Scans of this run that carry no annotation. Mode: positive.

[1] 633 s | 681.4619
309.285;27.0
310.291;4.5
375.277;2.1
397.260;3.3
677.972;4.7
678.402;2.1
678.464;4.4
678.968;3.8
679.459;5.4
681.458;100.0

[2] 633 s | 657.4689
309.286;10.2
310.288;3.5
331.219;1.9
353.231;2.3
648.461;1.7
654.445;10.3
654.952;7.4
655.454;32.7
655.950;5.4
657.469;100.0

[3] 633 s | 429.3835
149.099;16.2
163.116;15.3
165.095;100.0
166.098;10.6
175.114;6.8
177.095;23.4
191.111;23.5
205.128;22.5
219.139;9.5
429.379;17.6

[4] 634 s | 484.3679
133.105;17.4
150.094;21.7
202.129;15.3
268.175;20.5
280.177;33.5
294.192;63.8
348.240;17.2
468.335;21.5
481.273;16.9
484.369;100.0

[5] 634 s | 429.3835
149.099;12.2
163.116;10.1
165.095;100.0
175.116;10.7
177.097;18.8
191.111;15.9
205.128;34.3
219.145;10.0
427.349;11.1
429.383;15.4

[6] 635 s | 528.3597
236.149;3.9
250.128;6.7
252.142;4.8
264.144;100.0
265.148;24.1
282.156;5.4
338.184;16.1
342.170;4.2
525.302;4.5
525.389;6.0

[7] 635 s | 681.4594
133.088;2.4
309.285;21.9
310.288;3.9
375.251;2.6
397.257;3.1
677.971;7.5
678.468;6.7
679.202;2.4
679.448;6.2
681.457;100.0

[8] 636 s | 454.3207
119.088;6.9
133.104;8.8
147.120;20.8
203.185;7.4
209.124;8.6
224.147;5.2
237.120;100.0
238.123;16.8
252.144;91.6
253.147;18.3

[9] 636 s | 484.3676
150.093;23.5
252.144;47.7
264.145;32.5
268.173;25.1
280.175;48.0
294.194;63.8
468.337;31.2
481.272;56.7
482.355;23.3
484.369;100.0

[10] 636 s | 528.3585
250.129;67.5
251.135;15.5
252.142;40.8
264.144;100.0
265.148;24.2
338.182;15.0
525.301;26.2
525.387;35.8
526.305;15.4
526.387;27.1

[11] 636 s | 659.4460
309.284;12.4
655.953;2.8
656.459;8.7
656.954;2.2
657.186;2.5
657.469;100.0
659.446;59.9

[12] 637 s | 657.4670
309.284;8.9
310.291;3.3
311.301;1.4
463.340;1.5
641.424;1.8
654.442;12.5
654.954;7.6
655.451;36.5
655.960;6.0
657.470;100.0

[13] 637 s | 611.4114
228.107;10.3
254.122;100.0
255.127;15.6
256.137;7.3
268.226;7.8
269.146;10.9
309.287;10.5
522.347;23.3
523.352;9.4
596.386;14.2

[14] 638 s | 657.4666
89.062;1.6
309.287;10.0
310.286;2.2
397.251;1.5
623.476;1.8
654.447;10.1
654.946;7.0
655.455;39.5
655.955;10.4
657.468;100.0

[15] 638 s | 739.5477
133.090;6.2
307.268;11.9
309.286;44.1
310.291;11.0
569.329;5.4
574.488;4.6
736.495;5.2
737.139;8.4
737.506;10.8
739.547;100.0

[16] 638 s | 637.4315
264.122;6.2
309.286;31.2
310.288;7.3
620.366;9.0
620.427;6.0
624.453;6.2
633.941;8.9
634.445;9.2
634.940;5.2
637.431;100.0

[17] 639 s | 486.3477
177.168;5.1
251.135;7.8
252.144;100.0
253.147;19.8
264.144;93.9
265.148;19.1
266.159;18.5
267.163;3.6
296.171;41.0
297.174;9.9

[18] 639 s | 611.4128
228.103;17.1
253.205;8.8
254.123;54.7
283.270;8.6
309.287;100.0
310.288;17.8
522.354;21.6
596.395;11.4
608.426;10.0
609.408;19.6

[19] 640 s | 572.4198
267.168;17.1
282.191;100.0
283.193;21.5
356.230;10.2
556.391;85.4
557.393;24.9
569.327;13.7
569.413;66.2
570.415;28.6
572.424;13.0

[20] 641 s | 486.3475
177.168;4.1
251.135;7.6
252.144;100.0
253.147;18.7
264.144;87.1
265.147;18.8
266.159;17.9
267.164;3.3
296.171;33.9
297.174;8.6

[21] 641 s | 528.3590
252.144;100.0
253.147;20.0
264.144;28.4
265.147;6.2
308.171;4.2
454.320;2.6

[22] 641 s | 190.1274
134.062;10.1
144.084;17.7
145.092;100.0
146.064;11.3
146.095;15.9
148.079;11.9
160.079;27.1
173.087;15.8
174.094;16.6
190.126;12.0

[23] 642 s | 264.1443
133.978;3.8
210.888;4.5
221.123;3.6
228.898;4.8
234.097;6.3
249.119;21.2
250.124;6.8
264.144;100.0

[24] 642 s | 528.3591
252.144;100.0
253.147;19.6
264.144;28.8
265.147;6.2
308.171;3.6
454.321;2.3

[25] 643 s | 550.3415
262.259;11.6
264.145;3.8
448.271;100.0
449.275;35.8
450.277;5.0
454.321;7.6
455.322;4.4
463.294;3.0
466.279;2.9
550.340;21.7

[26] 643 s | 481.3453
252.143;24.7
264.144;23.6
296.172;10.0
330.192;7.6
343.201;7.1
344.208;5.8
466.321;100.0
467.324;40.0
468.329;6.4
481.344;7.0

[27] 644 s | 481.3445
252.143;11.0
264.144;8.8
268.176;5.0
330.193;8.9
343.200;9.1
344.207;8.2
466.321;100.0
467.324;39.2
468.329;6.7
481.345;5.3

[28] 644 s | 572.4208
230.160;10.9
267.167;17.5
282.191;100.0
283.195;18.6
498.382;10.8
556.390;84.9
557.392;32.9
569.414;56.6
570.422;29.1
572.425;12.3

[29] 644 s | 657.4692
309.284;2.6
310.291;1.4
654.112;1.1
654.444;8.1
654.949;4.0
655.452;42.2
655.955;13.5
657.468;100.0

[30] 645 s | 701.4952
133.088;2.3
177.111;1.6
203.054;1.7
309.287;4.3
365.115;2.9
698.475;11.3
698.970;11.2
699.480;67.4
699.982;26.0
701.496;100.0

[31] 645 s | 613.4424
133.094;1.3
310.289;1.2
311.285;1.2
610.416;5.6
610.924;4.2
611.426;34.7
611.930;5.7
613.441;100.0

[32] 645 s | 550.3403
264.145;4.2
309.287;2.3
448.272;100.0
449.273;37.7
450.281;5.6
454.320;14.2
455.326;6.5
463.294;4.4
476.308;3.8
550.343;25.2

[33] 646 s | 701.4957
184.078;2.5
307.271;1.9
309.285;5.2
310.290;2.6
365.112;2.2
698.500;11.3
698.981;7.5
699.480;56.1
699.980;28.1
701.495;100.0

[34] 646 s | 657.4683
133.090;1.1
309.288;2.6
310.289;2.2
639.463;1.0
654.446;8.1
654.948;6.4
655.453;49.2
655.951;14.4
657.468;100.0

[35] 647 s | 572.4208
230.158;8.9
267.166;19.5
282.192;100.0
283.194;20.9
498.383;12.6
556.390;86.4
557.391;32.4
569.413;48.5
570.419;24.8
572.421;13.2

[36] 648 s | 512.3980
214.128;5.4
227.136;13.2
228.139;5.1
230.159;5.2
254.161;4.7
268.173;6.0
496.367;100.0
497.372;34.9
498.373;6.7
512.399;22.9

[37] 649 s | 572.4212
267.167;19.5
282.191;100.0
283.194;20.1
356.229;7.8
498.384;11.4
556.390;68.2
557.394;28.7
569.414;18.8
570.419;8.7
572.422;10.9

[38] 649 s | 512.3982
215.134;4.3
226.129;4.5
227.136;13.2
242.159;5.7
268.179;6.1
322.224;4.0
496.369;100.0
497.372;39.7
498.376;8.1
512.402;29.0

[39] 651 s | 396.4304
172.147;2.9
172.173;11.4
200.204;5.5
256.266;3.0
284.302;2.7
393.216;3.2
394.224;11.2
396.429;100.0

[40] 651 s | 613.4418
309.280;1.9
334.317;2.1
351.348;6.0
558.030;1.8
610.095;4.1
610.426;4.1
610.922;1.7
611.425;38.4
611.924;8.5
613.441;100.0

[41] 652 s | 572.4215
267.167;18.1
282.191;100.0
283.195;22.6
356.231;7.9
498.384;12.5
556.391;76.6
557.394;29.1
558.396;6.4
569.415;12.2
572.422;9.9

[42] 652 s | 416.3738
122.073;2.4
123.084;2.8
150.070;15.1
151.079;100.0
152.083;12.2
153.090;2.5
163.077;2.8
177.094;3.9
191.111;21.8
416.373;25.0

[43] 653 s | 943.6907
199.172;4.4
253.222;3.4
255.235;8.9
307.267;3.3
309.286;15.0
310.287;8.1
884.897;3.3
940.611;5.1
941.120;3.7
943.686;100.0

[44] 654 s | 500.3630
244.138;48.4
252.143;100.0
264.144;90.3
265.147;20.5
280.174;36.4
310.187;38.5
482.348;46.0
483.358;28.1
497.369;21.4
498.381;23.4

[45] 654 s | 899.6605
199.173;1.7
227.204;1.9
253.221;3.1
255.239;3.9
256.240;2.4
281.252;1.4
309.288;3.1
840.535;1.8
840.874;1.3
899.663;100.0

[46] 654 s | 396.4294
144.140;18.2
393.218;3.5
394.222;12.0
394.267;2.5
396.430;100.0

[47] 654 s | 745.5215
89.063;3.4
283.270;3.3
307.270;6.4
309.286;18.2
310.288;5.7
742.508;3.0
743.508;43.0
743.812;8.8
744.011;14.2
745.522;100.0

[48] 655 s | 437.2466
437.245;100.0
437.337;4.1

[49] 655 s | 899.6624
199.174;2.3
253.222;3.1
255.239;4.6
309.286;6.8
310.291;3.0
621.439;2.5
679.482;2.7
840.539;4.2
840.872;2.3
899.664;100.0

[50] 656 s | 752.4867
133.090;8.9
307.271;19.1
309.287;45.0
310.291;10.0
525.306;6.0
749.531;13.8
750.026;7.6
750.518;8.4
750.855;11.8
752.484;100.0

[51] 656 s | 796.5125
307.273;22.3
308.273;5.5
309.286;30.7
310.289;9.1
737.474;10.8
737.814;9.7
738.150;7.1
793.539;6.6
794.879;12.8
796.513;100.0

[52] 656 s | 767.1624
133.090;6.1
307.270;20.3
308.268;5.6
309.287;35.9
310.289;11.7
437.246;5.0
763.529;5.9
765.016;6.1
765.521;26.2
767.160;100.0

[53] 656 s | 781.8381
227.205;29.3
255.237;24.1
283.267;12.9
307.270;18.6
309.285;55.2
310.289;12.8
779.540;12.3
779.582;14.0
780.204;11.4
781.837;100.0

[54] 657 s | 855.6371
199.174;1.3
253.221;2.0
254.227;1.0
255.238;2.5
256.241;1.4
309.285;3.0
310.291;1.1
796.515;1.3
796.851;1.1
855.637;100.0

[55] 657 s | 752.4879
283.270;4.8
307.270;12.6
309.285;29.8
310.288;7.5
525.305;7.2
569.324;5.3
750.031;5.4
750.495;5.7
750.854;9.6
752.485;100.0

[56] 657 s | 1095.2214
133.089;8.1
307.270;27.4
308.274;6.1
309.286;45.0
310.290;10.4
1015.669;3.3
1092.243;4.7
1092.734;6.8
1093.240;5.6
1095.219;100.0

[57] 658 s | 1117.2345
133.089;8.0
307.270;25.9
308.274;5.6
309.286;38.7
310.288;9.4
1029.175;4.7
1029.678;6.3
1114.752;6.6
1115.260;4.6
1117.233;100.0

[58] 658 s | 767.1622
133.088;7.7
307.269;16.8
308.275;5.2
309.286;46.9
310.290;9.4
569.330;5.8
763.520;8.2
764.513;7.9
765.526;27.2
767.162;100.0

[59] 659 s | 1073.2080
133.089;7.0
307.271;26.2
308.275;5.4
309.285;40.0
310.290;10.4
993.656;3.3
1070.231;4.1
1070.726;5.6
1071.232;4.1
1073.206;100.0

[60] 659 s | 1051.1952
133.089;7.1
177.116;3.2
307.271;28.1
308.275;5.2
309.286;39.0
310.289;8.3
1048.211;3.9
1048.715;6.2
1049.217;4.3
1051.194;100.0

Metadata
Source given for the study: food metagenome
Mass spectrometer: maXis
This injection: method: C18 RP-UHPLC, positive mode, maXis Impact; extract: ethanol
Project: GFOP - Food - Plate8 normalLQ
Repository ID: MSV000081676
